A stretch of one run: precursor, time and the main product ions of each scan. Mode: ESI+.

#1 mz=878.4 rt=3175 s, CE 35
mz:420.7 int:7
mz:578.8 int:8
mz:632.5 int:7
mz:651.3 int:10
mz:664.4 int:7
mz:692.4 int:10
mz:746.6 int:13
mz:748.4 int:12
mz:749.6 int:9
mz:761.7 int:21
mz:762.9 int:8
mz:763.8 int:17
mz:765.3 int:59
mz:779.0 int:11
mz:779.7 int:12
mz:791.6 int:7
mz:793.1 int:7
mz:805.5 int:10
mz:813.6 int:14
mz:814.6 int:12
mz:816.3 int:9
mz:818.6 int:7
mz:831.7 int:16
mz:832.7 int:20
mz:833.6 int:13
mz:834.4 int:13
mz:836.9 int:8
mz:840.1 int:10
mz:842.0 int:35
mz:843.5 int:18
mz:847.8 int:7
mz:850.4 int:75
mz:858.1 int:26
mz:859.8 int:90
mz:860.6 int:100
mz:861.6 int:99

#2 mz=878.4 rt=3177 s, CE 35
mz:480.3 int:5
mz:650.4 int:10
mz:664.5 int:6
mz:692.5 int:5
mz:741.6 int:7
mz:744.3 int:6
mz:748.3 int:7
mz:749.3 int:6
mz:761.7 int:10
mz:763.8 int:16
mz:765.4 int:39
mz:776.6 int:5
mz:778.3 int:4
mz:779.1 int:14
mz:785.3 int:5
mz:789.7 int:5
mz:791.6 int:4
mz:801.9 int:5
mz:813.3 int:5
mz:815.8 int:8
mz:817.3 int:7
mz:818.7 int:13
mz:831.9 int:9
mz:832.8 int:10
mz:833.6 int:17
mz:839.7 int:6
mz:842.0 int:12
mz:842.8 int:10
mz:843.6 int:8
mz:848.1 int:5
mz:849.9 int:9
mz:850.6 int:38
mz:857.7 int:13
mz:859.3 int:37
mz:860.3 int:100
mz:861.4 int:71

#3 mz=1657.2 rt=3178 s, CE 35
mz:511.7 int:17
mz:816.8 int:15
mz:830.2 int:29
mz:1158.9 int:46
mz:1199.6 int:39
mz:1402.1 int:18
mz:1453.8 int:17
mz:1508.1 int:8
mz:1509.3 int:12
mz:1512.0 int:24
mz:1515.7 int:40
mz:1542.3 int:22
mz:1543.0 int:11
mz:1561.7 int:100
mz:1608.0 int:11
mz:1611.2 int:83
mz:1627.3 int:13
mz:1628.7 int:51
mz:1632.1 int:13
mz:1636.6 int:24
mz:1638.6 int:71

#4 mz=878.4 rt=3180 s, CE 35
mz:480.3 int:5
mz:551.4 int:10
mz:650.5 int:7
mz:651.5 int:9
mz:664.4 int:12
mz:675.2 int:6
mz:692.3 int:11
mz:733.7 int:5
mz:741.4 int:7
mz:742.1 int:8
mz:761.7 int:14
mz:762.6 int:7
mz:763.7 int:17
mz:764.7 int:9
mz:765.5 int:29
mz:776.2 int:6
mz:779.5 int:9
mz:793.4 int:6
mz:818.1 int:9
mz:819.0 int:16
mz:820.1 int:6
mz:831.7 int:18
mz:832.7 int:8
mz:833.4 int:11
mz:834.4 int:8
mz:837.7 int:5
mz:840.0 int:6
mz:841.2 int:7
mz:842.2 int:25
mz:843.4 int:24
mz:850.3 int:44
mz:857.8 int:9
mz:858.9 int:15
mz:859.9 int:100
mz:860.7 int:49
mz:861.4 int:57

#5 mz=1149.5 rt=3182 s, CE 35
mz:409.3 int:18
mz:684.5 int:11
mz:723.3 int:26
mz:741.5 int:12
mz:814.5 int:13
mz:848.5 int:18
mz:849.8 int:15
mz:904.4 int:13
mz:927.6 int:15
mz:975.5 int:11
mz:981.6 int:17
mz:991.8 int:11
mz:1002.6 int:18
mz:1012.8 int:16
mz:1034.8 int:25
mz:1039.2 int:20
mz:1057.2 int:12
mz:1076.7 int:24
mz:1081.2 int:16
mz:1086.8 int:28
mz:1087.7 int:33
mz:1102.7 int:11
mz:1105.6 int:12
mz:1107.1 int:11
mz:1110.3 int:13
mz:1113.1 int:32
mz:1114.5 int:30
mz:1116.6 int:18
mz:1117.4 int:16
mz:1118.5 int:12
mz:1122.4 int:17
mz:1128.8 int:18
mz:1130.0 int:19
mz:1130.9 int:58
mz:1131.8 int:72
mz:1132.8 int:100

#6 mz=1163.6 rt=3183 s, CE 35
mz:537.1 int:26
mz:555.3 int:8
mz:557.5 int:10
mz:633.4 int:10
mz:740.3 int:12
mz:759.3 int:12
mz:779.7 int:9
mz:783.4 int:9
mz:801.2 int:13
mz:871.5 int:11
mz:899.2 int:10
mz:987.6 int:8
mz:1016.6 int:18
mz:1026.5 int:15
mz:1035.5 int:17
mz:1041.0 int:13
mz:1047.3 int:9
mz:1048.4 int:18
mz:1055.2 int:12
mz:1081.4 int:19
mz:1088.8 int:12
mz:1105.0 int:11
mz:1108.1 int:10
mz:1110.6 int:11
mz:1114.8 int:18
mz:1122.4 int:8
mz:1125.0 int:12
mz:1126.5 int:10
mz:1127.1 int:37
mz:1131.9 int:18
mz:1134.8 int:16
mz:1136.1 int:18
mz:1137.7 int:41
mz:1143.2 int:22
mz:1145.3 int:100
mz:1146.2 int:36

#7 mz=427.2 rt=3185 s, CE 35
mz:279.1 int:3
mz:295.3 int:3
mz:299.1 int:9
mz:301.1 int:4
mz:321.1 int:4
mz:323.1 int:4
mz:329.0 int:3
mz:331.0 int:4
mz:333.0 int:5
mz:339.7 int:3
mz:341.3 int:9
mz:344.2 int:3
mz:353.2 int:6
mz:355.2 int:4
mz:364.4 int:4
mz:367.3 int:5
mz:369.2 int:6
mz:370.6 int:5
mz:380.3 int:7
mz:381.2 int:6
mz:382.1 int:5
mz:382.9 int:13
mz:383.9 int:8
mz:385.0 int:4
mz:386.0 int:14
mz:387.0 int:5
mz:388.9 int:3
mz:390.9 int:14
mz:397.0 int:4
mz:398.4 int:8
mz:399.2 int:8
mz:400.3 int:3
mz:406.9 int:16
mz:408.4 int:35
mz:409.2 int:100
mz:410.1 int:21

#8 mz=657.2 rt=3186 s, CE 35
mz:204.0 int:31
mz:274.1 int:22
mz:292.0 int:22
mz:365.7 int:8
mz:366.3 int:66
mz:520.8 int:16
mz:543.1 int:23
mz:544.8 int:11
mz:553.3 int:9
mz:562.3 int:10
mz:563.0 int:15
mz:564.2 int:8
mz:572.5 int:9
mz:583.1 int:8
mz:584.2 int:15
mz:585.4 int:8
mz:593.2 int:8
mz:596.9 int:11
mz:598.0 int:11
mz:599.2 int:7
mz:610.7 int:20
mz:612.7 int:20
mz:613.8 int:19
mz:619.1 int:11
mz:620.4 int:14
mz:621.1 int:38
mz:628.3 int:10
mz:629.3 int:8
mz:635.5 int:11
mz:636.5 int:10
mz:637.2 int:25
mz:638.5 int:100
mz:639.2 int:98
mz:639.9 int:15
mz:642.1 int:8
mz:648.3 int:7

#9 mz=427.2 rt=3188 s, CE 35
mz:210.4 int:3
mz:297.1 int:3
mz:312.3 int:3
mz:313.2 int:4
mz:314.1 int:4
mz:329.2 int:3
mz:333.0 int:8
mz:337.5 int:3
mz:338.9 int:3
mz:354.9 int:3
mz:356.0 int:3
mz:363.0 int:6
mz:364.3 int:4
mz:365.1 int:3
mz:366.2 int:3
mz:367.3 int:3
mz:368.2 int:4
mz:369.1 int:6
mz:381.3 int:10
mz:382.2 int:6
mz:383.1 int:13
mz:384.1 int:6
mz:385.1 int:6
mz:386.0 int:10
mz:389.0 int:6
mz:390.3 int:5
mz:391.0 int:11
mz:392.1 int:3
mz:398.4 int:7
mz:399.4 int:11
mz:400.2 int:3
mz:402.1 int:3
mz:407.1 int:14
mz:408.4 int:24
mz:409.1 int:100
mz:410.1 int:11

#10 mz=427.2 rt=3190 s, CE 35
mz:280.8 int:3
mz:295.4 int:3
mz:297.3 int:2
mz:299.3 int:2
mz:313.1 int:7
mz:332.4 int:2
mz:333.2 int:6
mz:339.1 int:3
mz:341.2 int:4
mz:342.2 int:2
mz:355.0 int:4
mz:356.0 int:2
mz:357.0 int:2
mz:359.6 int:2
mz:365.1 int:2
mz:367.2 int:7
mz:369.1 int:2
mz:371.1 int:3
mz:380.5 int:3
mz:381.2 int:5
mz:382.2 int:3
mz:383.0 int:16
mz:383.9 int:5
mz:385.8 int:12
mz:391.0 int:10
mz:392.0 int:3
mz:398.5 int:7
mz:399.3 int:6
mz:400.5 int:2
mz:407.1 int:12
mz:408.5 int:24
mz:409.2 int:100
mz:410.1 int:11
mz:411.0 int:2
mz:427.3 int:3

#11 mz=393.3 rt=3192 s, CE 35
mz:278.4 int:3
mz:281.1 int:8
mz:296.8 int:2
mz:298.8 int:6
mz:303.1 int:3
mz:319.1 int:3
mz:320.2 int:3
mz:321.0 int:4
mz:330.0 int:2
mz:331.4 int:3
mz:333.2 int:2
mz:334.2 int:2
mz:335.1 int:3
mz:336.1 int:2
mz:337.2 int:3
mz:346.0 int:2
mz:347.2 int:5
mz:348.2 int:3
mz:349.0 int:9
mz:350.1 int:3
mz:351.9 int:11
mz:352.6 int:3
mz:356.4 int:3
mz:357.2 int:13
mz:364.8 int:7
mz:365.6 int:3
mz:366.4 int:3
mz:373.1 int:8
mz:374.2 int:18
mz:375.1 int:100
mz:376.1 int:16
mz:376.7 int:5
mz:384.1 int:2

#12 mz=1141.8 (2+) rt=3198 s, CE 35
mz:821.5 int:17
mz:839.3 int:7
mz:859.1 int:9
mz:879.2 int:9
mz:889.9 int:7
mz:929.1 int:8
mz:948.4 int:7
mz:995.6 int:13
mz:1005.0 int:9
mz:1031.6 int:7
mz:1044.5 int:11
mz:1051.1 int:12
mz:1070.7 int:13
mz:1080.6 int:11
mz:1084.9 int:7
mz:1089.5 int:12
mz:1094.0 int:11
mz:1098.7 int:7
mz:1104.9 int:20
mz:1105.8 int:8
mz:1110.7 int:8
mz:1111.4 int:7
mz:1118.0 int:12
mz:1121.1 int:13
mz:1123.2 int:100
mz:1124.3 int:34
mz:1127.6 int:11
mz:1180.4 int:8
mz:1216.7 int:9
mz:1240.5 int:21
mz:1253.7 int:11
mz:1258.4 int:15
mz:1261.0 int:8
mz:1261.8 int:11
mz:1322.1 int:8
mz:1452.1 int:11

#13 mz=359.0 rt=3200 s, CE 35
mz:212.1 int:5
mz:226.1 int:2
mz:229.1 int:3
mz:230.3 int:3
mz:244.7 int:4
mz:245.4 int:3
mz:267.1 int:3
mz:269.1 int:4
mz:270.1 int:3
mz:285.0 int:2
mz:287.1 int:6
mz:288.3 int:2
mz:289.1 int:2
mz:298.3 int:3
mz:299.3 int:4
mz:300.9 int:3
mz:303.2 int:3
mz:304.9 int:2
mz:312.2 int:7
mz:313.3 int:4
mz:314.1 int:4
mz:315.1 int:12
mz:316.7 int:3
mz:318.0 int:8
mz:323.0 int:10
mz:324.1 int:3
mz:327.1 int:4
mz:330.8 int:8
mz:331.6 int:4
mz:339.1 int:11
mz:340.4 int:42
mz:341.1 int:100
mz:342.2 int:9
mz:357.1 int:3
mz:358.6 int:15

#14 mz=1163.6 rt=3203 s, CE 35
mz:467.9 int:14
mz:537.3 int:14
mz:555.6 int:7
mz:609.3 int:19
mz:658.2 int:8
mz:684.4 int:7
mz:702.4 int:16
mz:783.2 int:13
mz:795.4 int:9
mz:801.2 int:6
mz:852.9 int:8
mz:930.4 int:25
mz:940.5 int:7
mz:943.3 int:7
mz:946.2 int:7
mz:993.1 int:12
mz:999.5 int:7
mz:1017.8 int:8
mz:1033.5 int:10
mz:1035.7 int:8
mz:1048.7 int:11
mz:1066.8 int:14
mz:1084.6 int:7
mz:1116.6 int:22
mz:1119.6 int:9
mz:1125.0 int:8
mz:1127.0 int:23
mz:1127.8 int:16
mz:1128.7 int:15
mz:1132.5 int:6
mz:1135.1 int:15
mz:1135.9 int:12
mz:1142.3 int:19
mz:1143.1 int:23
mz:1145.1 int:100
mz:1146.0 int:14

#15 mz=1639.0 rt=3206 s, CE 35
mz:796.5 int:19
mz:1093.8 int:31
mz:1183.8 int:29
mz:1185.3 int:26
mz:1203.9 int:49
mz:1236.9 int:39
mz:1242.8 int:20
mz:1254.0 int:55
mz:1283.4 int:34
mz:1312.5 int:10
mz:1439.8 int:29
mz:1486.6 int:10
mz:1498.5 int:9
mz:1509.7 int:24
mz:1513.8 int:48
mz:1515.9 int:38
mz:1534.5 int:9
mz:1552.4 int:16
mz:1553.6 int:38
mz:1555.0 int:40
mz:1573.2 int:13
mz:1575.7 int:21
mz:1602.8 int:28
mz:1604.0 int:100
mz:1605.3 int:9
mz:1616.9 int:45
mz:1619.9 int:28
mz:1620.5 int:34

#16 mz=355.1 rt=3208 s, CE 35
mz:240.1 int:3
mz:241.1 int:3
mz:253.2 int:2
mz:256.2 int:2
mz:267.1 int:100
mz:270.1 int:2
mz:274.8 int:3
mz:281.0 int:2
mz:284.3 int:2
mz:285.0 int:11
mz:291.1 int:5
mz:294.6 int:3
mz:297.0 int:2
mz:298.9 int:2
mz:307.5 int:3
mz:308.6 int:4
mz:309.3 int:4
mz:310.3 int:4
mz:311.1 int:9
mz:312.1 int:3
mz:313.0 int:3
mz:314.0 int:7
mz:319.2 int:6
mz:325.1 int:2
mz:326.4 int:4
mz:327.1 int:10
mz:335.1 int:6
mz:336.0 int:4
mz:336.9 int:91
mz:338.1 int:7
mz:339.1 int:7
mz:345.7 int:2
mz:354.8 int:6

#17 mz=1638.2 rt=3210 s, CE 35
mz:597.3 int:20
mz:686.8 int:18
mz:701.5 int:84
mz:861.4 int:56
mz:869.4 int:24
mz:955.1 int:63
mz:962.6 int:72
mz:1205.7 int:26
mz:1243.5 int:16
mz:1330.9 int:64
mz:1385.9 int:33
mz:1421.7 int:17
mz:1437.5 int:68
mz:1447.3 int:67
mz:1457.7 int:41
mz:1475.7 int:18
mz:1518.2 int:56
mz:1524.1 int:78
mz:1546.5 int:33
mz:1574.9 int:89
mz:1585.7 int:100
mz:1594.6 int:83
mz:1595.7 int:59
mz:1598.6 int:42
mz:1602.8 int:54
mz:1610.5 int:47
mz:1618.7 int:69

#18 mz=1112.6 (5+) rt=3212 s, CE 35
mz:387.5 int:18
mz:829.7 int:17
mz:846.0 int:17
mz:886.7 int:20
mz:932.7 int:22
mz:952.7 int:16
mz:958.8 int:41
mz:1008.5 int:17
mz:1020.5 int:28
mz:1022.7 int:17
mz:1056.3 int:28
mz:1065.3 int:16
mz:1069.2 int:23
mz:1070.2 int:31
mz:1074.1 int:35
mz:1075.3 int:20
mz:1076.3 int:38
mz:1088.7 int:18
mz:1089.9 int:21
mz:1090.7 int:35
mz:1093.6 int:90
mz:1094.6 int:100
mz:1096.3 int:26
mz:1097.6 int:22
mz:1196.2 int:50
mz:1201.5 int:29
mz:1202.3 int:22
mz:1221.1 int:25
mz:1224.5 int:33
mz:1234.7 int:16
mz:1236.8 int:16
mz:1238.3 int:16
mz:1253.1 int:22
mz:1281.9 int:19
mz:1329.8 int:21
mz:1344.2 int:16

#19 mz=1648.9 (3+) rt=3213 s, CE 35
mz:570.1 int:31
mz:658.7 int:22
mz:877.6 int:21
mz:905.4 int:45
mz:932.3 int:20
mz:1257.5 int:94
mz:1285.6 int:22
mz:1335.2 int:47
mz:1426.9 int:18
mz:1435.5 int:28
mz:1438.9 int:19
mz:1452.9 int:20
mz:1475.8 int:34
mz:1503.5 int:46
mz:1505.7 int:20
mz:1512.0 int:72
mz:1543.8 int:100
mz:1548.1 int:17
mz:1564.6 int:23
mz:1566.8 int:23
mz:1581.9 int:67
mz:1584.6 int:11
mz:1595.7 int:17
mz:1610.5 int:96
mz:1612.7 int:14
mz:1629.5 int:60
mz:1630.2 int:33
mz:1631.2 int:51
mz:1632.0 int:34
mz:1738.9 int:16

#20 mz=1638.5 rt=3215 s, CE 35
mz:874.7 int:27
mz:948.5 int:53
mz:957.6 int:25
mz:986.2 int:50
mz:1031.6 int:13
mz:1080.6 int:23
mz:1082.5 int:13
mz:1113.8 int:15
mz:1150.8 int:11
mz:1204.3 int:17
mz:1375.0 int:21
mz:1424.8 int:29
mz:1515.7 int:18
mz:1543.9 int:10
mz:1546.7 int:59
mz:1554.2 int:11
mz:1561.8 int:17
mz:1571.4 int:71
mz:1577.9 int:14
mz:1593.9 int:68
mz:1595.0 int:93
mz:1602.1 int:11
mz:1609.5 int:31
mz:1616.3 int:100
mz:1620.1 int:36
mz:1621.2 int:58

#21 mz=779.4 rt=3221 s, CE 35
mz:437.2 int:5
mz:480.2 int:10
mz:514.3 int:4
mz:533.9 int:6
mz:551.2 int:9
mz:643.0 int:5
mz:647.3 int:4
mz:648.3 int:8
mz:650.4 int:6
mz:664.6 int:24
mz:666.4 int:16
mz:681.9 int:4
mz:685.6 int:6
mz:694.4 int:6
mz:706.4 int:5
mz:715.8 int:5
mz:718.0 int:5
mz:718.8 int:7
mz:719.8 int:10
mz:720.8 int:5
mz:732.5 int:8
mz:733.4 int:6
mz:734.4 int:8
mz:735.3 int:13
mz:741.1 int:8
mz:742.8 int:15
mz:743.7 int:5
mz:744.3 int:8
mz:750.9 int:4
mz:751.6 int:15
mz:752.5 int:4
mz:758.8 int:16
mz:759.6 int:7
mz:760.3 int:7
mz:761.2 int:100
mz:762.4 int:45

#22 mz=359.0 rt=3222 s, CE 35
mz:212.0 int:5
mz:213.1 int:3
mz:244.2 int:4
mz:245.0 int:3
mz:265.0 int:4
mz:267.8 int:3
mz:269.9 int:4
mz:271.0 int:2
mz:279.0 int:3
mz:285.2 int:3
mz:286.2 int:4
mz:287.2 int:2
mz:299.2 int:3
mz:301.2 int:4
mz:303.1 int:3
mz:312.2 int:8
mz:313.3 int:6
mz:314.2 int:5
mz:315.0 int:10
mz:316.2 int:9
mz:317.2 int:3
mz:318.0 int:12
mz:319.1 int:2
mz:322.2 int:3
mz:323.2 int:6
mz:324.0 int:2
mz:327.2 int:6
mz:329.2 int:4
mz:330.1 int:5
mz:331.0 int:10
mz:338.3 int:2
mz:339.0 int:10
mz:340.4 int:44
mz:341.1 int:100
mz:342.2 int:9
mz:358.9 int:9

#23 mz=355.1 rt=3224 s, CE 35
mz:211.3 int:2
mz:229.1 int:2
mz:253.2 int:3
mz:254.1 int:3
mz:260.9 int:6
mz:267.0 int:100
mz:269.2 int:3
mz:270.2 int:2
mz:283.2 int:3
mz:284.2 int:3
mz:285.0 int:12
mz:286.1 int:2
mz:294.9 int:5
mz:298.9 int:6
mz:309.2 int:8
mz:311.1 int:11
mz:312.0 int:3
mz:313.1 int:3
mz:313.9 int:9
mz:314.8 int:3
mz:318.4 int:3
mz:319.2 int:6
mz:326.2 int:5
mz:327.1 int:8
mz:333.8 int:2
mz:334.9 int:6
mz:336.2 int:16
mz:337.1 int:72
mz:338.3 int:7
mz:339.2 int:6
mz:346.7 int:2

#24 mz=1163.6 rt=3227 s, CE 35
mz:555.3 int:19
mz:609.3 int:25
mz:638.2 int:16
mz:677.5 int:15
mz:684.3 int:13
mz:866.4 int:20
mz:886.2 int:13
mz:985.6 int:16
mz:1016.9 int:19
mz:1017.6 int:24
mz:1048.8 int:16
mz:1049.7 int:13
mz:1064.8 int:14
mz:1068.4 int:18
mz:1070.3 int:18
mz:1082.3 int:24
mz:1100.0 int:23
mz:1103.1 int:15
mz:1104.3 int:13
mz:1107.0 int:13
mz:1116.8 int:19
mz:1117.9 int:27
mz:1120.5 int:23
mz:1126.3 int:18
mz:1127.4 int:20
mz:1133.7 int:16
mz:1134.6 int:23
mz:1135.8 int:24
mz:1141.5 int:13
mz:1142.8 int:16
mz:1143.7 int:19
mz:1144.7 int:58
mz:1145.6 int:100
mz:1146.3 int:29
mz:1147.1 int:14
mz:1148.4 int:15

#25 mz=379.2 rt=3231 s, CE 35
mz:321.1 int:2
mz:333.1 int:100
mz:334.4 int:4
mz:335.1 int:5
mz:336.0 int:5
mz:337.2 int:3
mz:338.0 int:4
mz:342.9 int:3
mz:351.3 int:5
mz:359.1 int:5
mz:360.2 int:8
mz:361.0 int:58
mz:362.0 int:9
mz:379.0 int:6

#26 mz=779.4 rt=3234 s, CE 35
mz:480.3 int:10
mz:534.5 int:8
mz:551.2 int:21
mz:591.3 int:7
mz:619.2 int:7
mz:636.3 int:6
mz:643.0 int:9
mz:646.4 int:9
mz:647.3 int:8
mz:648.3 int:9
mz:661.0 int:8
mz:664.4 int:22
mz:665.1 int:26
mz:666.3 int:29
mz:682.8 int:7
mz:685.0 int:12
mz:706.4 int:6
mz:716.3 int:7
mz:718.9 int:12
mz:719.8 int:14
mz:730.6 int:7
mz:732.5 int:15
mz:733.3 int:10
mz:734.3 int:16
mz:735.2 int:21
mz:740.8 int:14
mz:742.8 int:31
mz:743.8 int:12
mz:744.6 int:6
mz:747.0 int:7
mz:751.3 int:25
mz:759.1 int:16
mz:760.6 int:49
mz:761.2 int:100
mz:762.2 int:74
mz:771.0 int:11

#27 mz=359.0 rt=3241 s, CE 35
mz:245.2 int:3
mz:269.1 int:5
mz:270.0 int:3
mz:271.1 int:3
mz:279.2 int:3
mz:285.0 int:3
mz:286.0 int:2
mz:297.0 int:3
mz:298.9 int:3
mz:301.2 int:2
mz:313.1 int:4
mz:314.6 int:3
mz:315.2 int:10
mz:316.0 int:3
mz:317.3 int:3
mz:318.0 int:14
mz:321.3 int:3
mz:323.1 int:8
mz:324.1 int:3
mz:327.0 int:4
mz:330.0 int:4
mz:331.2 int:7
mz:338.9 int:9
mz:340.3 int:22
mz:341.0 int:100
mz:341.9 int:8
mz:342.9 int:2
mz:358.9 int:4

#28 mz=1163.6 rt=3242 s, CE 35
mz:541.4 int:9
mz:555.3 int:10
mz:609.3 int:27
mz:684.4 int:17
mz:696.2 int:11
mz:751.7 int:9
mz:783.4 int:13
mz:801.4 int:20
mz:884.3 int:9
mz:930.4 int:27
mz:936.6 int:11
mz:944.9 int:12
mz:992.1 int:10
mz:1017.4 int:32
mz:1035.6 int:19
mz:1041.1 int:12
mz:1048.7 int:13
mz:1077.7 int:9
mz:1088.7 int:14
mz:1096.8 int:18
mz:1108.8 int:18
mz:1112.5 int:14
mz:1115.6 int:12
mz:1118.4 int:21
mz:1125.0 int:20
mz:1126.7 int:38
mz:1127.7 int:20
mz:1133.2 int:17
mz:1134.6 int:21
mz:1135.5 int:10
mz:1136.5 int:12
mz:1141.3 int:17
mz:1142.5 int:24
mz:1144.9 int:76
mz:1145.7 int:100
mz:1150.9 int:15

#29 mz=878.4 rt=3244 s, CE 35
mz:551.2 int:10
mz:656.4 int:8
mz:664.4 int:13
mz:734.1 int:8
mz:741.7 int:10
mz:747.9 int:9
mz:761.4 int:15
mz:763.9 int:30
mz:764.7 int:14
mz:765.5 int:34
mz:779.3 int:14
mz:781.9 int:7
mz:783.9 int:8
mz:784.9 int:8
mz:804.4 int:7
mz:813.4 int:10
mz:814.3 int:10
mz:815.0 int:10
mz:816.4 int:10
mz:818.9 int:29
mz:824.2 int:8
mz:831.8 int:17
mz:832.8 int:10
mz:833.6 int:22
mz:834.5 int:8
mz:839.8 int:25
mz:841.3 int:26
mz:842.2 int:43
mz:843.4 int:8
mz:847.6 int:10
mz:850.4 int:48
mz:857.8 int:12
mz:859.0 int:21
mz:859.9 int:100
mz:860.6 int:79
mz:861.5 int:70

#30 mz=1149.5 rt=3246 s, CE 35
mz:409.3 int:17
mz:723.2 int:11
mz:814.1 int:17
mz:889.4 int:19
mz:947.9 int:11
mz:969.3 int:15
mz:978.9 int:10
mz:1001.3 int:17
mz:1004.5 int:14
mz:1017.1 int:14
mz:1034.9 int:19
mz:1035.8 int:10
mz:1036.7 int:11
mz:1056.1 int:14
mz:1071.9 int:10
mz:1085.6 int:16
mz:1089.7 int:10
mz:1091.4 int:15
mz:1092.4 int:10
mz:1102.6 int:17
mz:1103.5 int:13
mz:1104.6 int:22
mz:1105.4 int:15
mz:1109.1 int:13
mz:1113.0 int:19
mz:1113.9 int:14
mz:1114.9 int:14
mz:1117.3 int:20
mz:1120.4 int:14
mz:1121.6 int:19
mz:1124.2 int:12
mz:1128.6 int:22
mz:1130.6 int:41
mz:1131.4 int:100
mz:1132.5 int:54
mz:1135.7 int:27

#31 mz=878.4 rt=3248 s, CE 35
mz:480.3 int:6
mz:534.0 int:5
mz:579.4 int:8
mz:664.3 int:6
mz:692.5 int:7
mz:723.7 int:6
mz:741.8 int:12
mz:747.6 int:10
mz:749.7 int:5
mz:761.6 int:6
mz:763.6 int:23
mz:764.9 int:19
mz:765.6 int:15
mz:779.6 int:9
mz:782.1 int:5
mz:785.9 int:6
mz:792.7 int:9
mz:813.7 int:10
mz:814.8 int:10
mz:816.6 int:5
mz:818.8 int:9
mz:831.5 int:11
mz:832.5 int:14
mz:833.6 int:20
mz:834.5 int:9
mz:840.1 int:11
mz:842.0 int:31
mz:843.1 int:8
mz:846.7 int:6
mz:849.9 int:9
mz:850.5 int:20
mz:857.5 int:6
mz:858.3 int:9
mz:859.7 int:100
mz:860.5 int:78
mz:861.5 int:66

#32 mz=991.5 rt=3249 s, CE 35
mz:554.4 int:9
mz:648.5 int:10
mz:692.4 int:15
mz:741.7 int:12
mz:764.5 int:13
mz:777.1 int:10
mz:787.4 int:10
mz:844.5 int:9
mz:850.7 int:10
mz:860.7 int:11
mz:862.2 int:13
mz:874.7 int:14
mz:877.2 int:20
mz:878.4 int:74
mz:892.8 int:15
mz:897.5 int:10
mz:899.7 int:12
mz:903.0 int:12
mz:905.9 int:9
mz:910.4 int:10
mz:931.6 int:12
mz:932.5 int:9
mz:944.9 int:20
mz:946.0 int:22
mz:946.9 int:31
mz:947.9 int:16
mz:954.8 int:41
mz:956.1 int:19
mz:963.5 int:60
mz:970.9 int:35
mz:971.5 int:12
mz:972.7 int:100
mz:973.5 int:95
mz:974.4 int:59
mz:975.1 int:19
mz:982.1 int:9

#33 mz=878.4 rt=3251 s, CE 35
mz:551.2 int:7
mz:612.3 int:5
mz:650.3 int:4
mz:664.6 int:4
mz:676.9 int:5
mz:692.3 int:5
mz:725.5 int:4
mz:737.6 int:5
mz:741.7 int:10
mz:747.2 int:8
mz:761.0 int:6
mz:761.7 int:6
mz:763.6 int:12
mz:764.2 int:5
mz:765.4 int:27
mz:778.7 int:5
mz:779.9 int:6
mz:806.2 int:6
mz:813.6 int:8
mz:815.1 int:12
mz:815.8 int:4
mz:818.8 int:7
mz:831.3 int:11
mz:832.1 int:4
mz:833.3 int:9
mz:834.6 int:8
mz:839.8 int:12
mz:841.9 int:32
mz:842.8 int:11
mz:843.7 int:4
mz:850.7 int:18
mz:852.3 int:6
mz:857.9 int:18
mz:859.3 int:31
mz:860.3 int:100
mz:861.4 int:56

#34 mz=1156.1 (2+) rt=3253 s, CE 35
mz:739.5 int:16
mz:959.5 int:17
mz:1030.0 int:17
mz:1041.6 int:32
mz:1076.4 int:31
mz:1077.5 int:31
mz:1096.7 int:20
mz:1109.8 int:35
mz:1111.8 int:21
mz:1119.8 int:29
mz:1123.2 int:18
mz:1125.1 int:24
mz:1126.5 int:22
mz:1129.0 int:28
mz:1130.3 int:34
mz:1133.5 int:21
mz:1135.2 int:46
mz:1137.4 int:100
mz:1138.4 int:20
mz:1175.3 int:20
mz:1245.2 int:19
mz:1247.1 int:29
mz:1261.5 int:30
mz:1279.7 int:20
mz:1286.0 int:24
mz:1291.9 int:16
mz:1301.2 int:36
mz:1304.2 int:38
mz:1305.3 int:19
mz:1338.4 int:32
mz:1345.7 int:32
mz:1351.4 int:20
mz:1401.6 int:23
mz:1443.3 int:29
mz:1454.2 int:24
mz:1680.7 int:21

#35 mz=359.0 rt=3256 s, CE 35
mz:230.2 int:3
mz:237.2 int:2
mz:244.3 int:3
mz:265.0 int:2
mz:268.2 int:3
mz:270.0 int:5
mz:274.1 int:3
mz:286.5 int:2
mz:287.3 int:2
mz:299.2 int:3
mz:301.1 int:3
mz:303.0 int:3
mz:313.1 int:5
mz:314.3 int:6
mz:315.0 int:8
mz:317.4 int:4
mz:318.1 int:8
mz:322.4 int:4
mz:323.3 int:6
mz:327.1 int:6
mz:329.3 int:3
mz:330.4 int:4
mz:331.2 int:6
mz:335.9 int:2
mz:339.0 int:6
mz:340.2 int:20
mz:341.0 int:100
mz:342.1 int:12
mz:343.3 int:3
mz:358.9 int:10

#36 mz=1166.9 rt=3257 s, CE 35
mz:846.0 int:15
mz:849.2 int:24
mz:871.0 int:14
mz:911.7 int:16
mz:920.0 int:20
mz:994.6 int:21
mz:1000.6 int:16
mz:1004.0 int:22
mz:1015.5 int:15
mz:1049.9 int:16
mz:1052.2 int:31
mz:1053.6 int:18
mz:1063.2 int:19
mz:1065.4 int:19
mz:1076.2 int:15
mz:1077.0 int:33
mz:1090.6 int:24
mz:1093.2 int:19
mz:1102.6 int:100
mz:1109.3 int:27
mz:1117.5 int:22
mz:1119.8 int:23
mz:1122.4 int:18
mz:1129.3 int:15
mz:1130.7 int:39
mz:1131.8 int:42
mz:1135.6 int:43
mz:1138.1 int:21
mz:1141.4 int:21
mz:1145.7 int:23
mz:1146.6 int:48
mz:1148.0 int:67
mz:1148.7 int:99
mz:1149.5 int:46
mz:1150.8 int:29
mz:1152.1 int:17

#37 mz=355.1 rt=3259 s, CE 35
mz:226.3 int:3
mz:228.8 int:2
mz:255.1 int:2
mz:261.1 int:2
mz:267.0 int:100
mz:268.8 int:3
mz:281.1 int:5
mz:284.8 int:14
mz:291.2 int:5
mz:292.4 int:2
mz:294.6 int:3
mz:295.4 int:3
mz:297.2 int:3
mz:309.2 int:4
mz:310.1 int:2
mz:311.0 int:11
mz:312.2 int:2
mz:313.4 int:6
mz:314.1 int:5
mz:315.0 int:3
mz:319.1 int:8
mz:326.3 int:6
mz:327.1 int:9
mz:335.0 int:6
mz:336.4 int:34
mz:337.1 int:79
mz:338.1 int:5
mz:339.1 int:5
mz:345.6 int:2
mz:354.9 int:5

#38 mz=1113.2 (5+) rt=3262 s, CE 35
mz:779.4 int:22
mz:836.9 int:48
mz:951.5 int:19
mz:953.4 int:25
mz:958.9 int:25
mz:1045.4 int:32
mz:1050.3 int:26
mz:1053.3 int:43
mz:1055.4 int:29
mz:1056.7 int:22
mz:1059.7 int:28
mz:1076.4 int:23
mz:1077.4 int:36
mz:1091.2 int:20
mz:1092.2 int:28
mz:1093.1 int:68
mz:1094.4 int:48
mz:1095.0 int:100
mz:1095.8 int:25
mz:1171.3 int:27
mz:1177.6 int:18
mz:1196.4 int:71
mz:1197.5 int:30
mz:1201.5 int:27
mz:1202.4 int:22
mz:1224.7 int:35
mz:1225.6 int:22
mz:1253.7 int:57
mz:1264.5 int:19
mz:1282.1 int:31
mz:1343.5 int:26
mz:1353.3 int:18
mz:1429.3 int:29
mz:1437.1 int:41
mz:1475.6 int:19
mz:1557.7 int:23

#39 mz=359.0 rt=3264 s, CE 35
mz:211.1 int:2
mz:212.1 int:6
mz:245.2 int:2
mz:265.1 int:2
mz:269.9 int:2
mz:272.8 int:3
mz:285.2 int:2
mz:287.2 int:5
mz:298.1 int:2
mz:299.2 int:3
mz:301.3 int:3
mz:313.2 int:2
mz:314.2 int:3
mz:315.1 int:5
mz:316.1 int:3
mz:317.2 int:5
mz:317.9 int:10
mz:323.0 int:6
mz:324.1 int:3
mz:327.0 int:3
mz:330.3 int:3
mz:331.2 int:7
mz:338.7 int:7
mz:340.9 int:100
mz:342.1 int:9
mz:343.0 int:3
mz:359.0 int:5

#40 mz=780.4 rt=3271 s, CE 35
mz:252.2 int:4
mz:480.2 int:6
mz:481.4 int:4
mz:534.3 int:5
mz:551.2 int:13
mz:552.1 int:5
mz:636.1 int:8
mz:643.9 int:11
mz:646.2 int:4
mz:647.3 int:6
mz:649.4 int:7
mz:664.3 int:17
mz:665.5 int:8
mz:666.2 int:28
mz:667.4 int:4
mz:686.0 int:5
mz:691.5 int:4
mz:694.0 int:4
mz:716.2 int:6
mz:717.1 int:6
mz:720.3 int:10
mz:731.9 int:4
mz:734.1 int:21
mz:735.1 int:6
mz:736.0 int:9
mz:736.9 int:7
mz:742.1 int:6
mz:743.7 int:30
mz:744.7 int:5
mz:751.4 int:19
mz:752.3 int:4
mz:759.9 int:17
mz:760.8 int:8
mz:761.7 int:100
mz:762.5 int:55
mz:763.3 int:22

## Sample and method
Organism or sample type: Homo sapiens
MS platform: Thermo LTQ XL
Study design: In-gel proteomic characterization of pooled exercise-induced sweat to deepen coverage of the sweat protein content. Pooled sweat was separated on two SDS-PAGE gels with different loading (peptide-based vs protein-based), and gel slices were analysed.
Fraction: gel slice 1
Treatment: exercise on treadmill
Material: sweat
Method: gel loaded with 175ug_Peptide
Data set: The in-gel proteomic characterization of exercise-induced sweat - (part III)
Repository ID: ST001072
